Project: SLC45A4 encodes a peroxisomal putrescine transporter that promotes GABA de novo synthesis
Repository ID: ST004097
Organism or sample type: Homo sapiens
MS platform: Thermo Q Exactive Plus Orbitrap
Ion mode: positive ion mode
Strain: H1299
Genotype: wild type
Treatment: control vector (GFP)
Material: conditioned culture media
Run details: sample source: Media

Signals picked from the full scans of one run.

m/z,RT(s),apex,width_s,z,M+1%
211.096,1016,7.7e4,4,-,-
437.793,1016,4.8e4,10,-,-
267.181,1017,1.3e5,321,-,-
96.045,1017,1.2e5,737,-,-
429.275,1017,5.9e4,43,-,-
99.081,1018,4.9e4,8,-,-
278.212,1019,4.8e4,14,-,-
89.060,1019,2.5e5,612,-,-
211.096,1019,7.4e4,5,-,-
481.317,1020,7.4e4,125,-,-
219.110,1020,6.9e4,91,-,-
134.118,1020,4.8e4,24,-,-
150.179,1021,5.2e4,49,-,-
181.134,1021,5.5e4,61,-,-
259.115,1022,5.4e4,95,-,-
146.981,1022,3.0e5,98,-,-
211.096,1022,7.0e4,18,-,-
407.263,1022,4.8e4,7,-,-
152.203,1022,1.5e5,55,-,-
178.023,1023,1.6e5,134,-,-
415.780,1023,5.3e4,17,-,-
135.102,1023,5.4e4,126,-,-
241.105,1023,5.4e4,64,-,-
141.066,1023,5.1e4,53,-,-
228.160,1024,4.8e4,8,-,-
207.159,1025,4.9e4,45,-,-
151.197,1025,6.8e4,54,-,-
503.331,1026,5.4e4,7,-,-
237.164,1026,4.8e4,24,-,-
197.090,1026,7.0e4,77,-,-
143.082,1028,4.9e4,27,-,-
437.793,1029,5.5e4,6,-,-
147.169,1030,5.3e4,49,-,-
724.469,1030,4.9e4,5,-,-
301.205,1031,1.2e5,351,-,-
186.996,1031,6.2e4,61,-,-
225.110,1031,6.2e4,32,-,-
211.096,1031,7.0e4,17,-,-
166.052,1031,5.5e4,51,-,-
201.074,1031,4.9e4,30,-,-
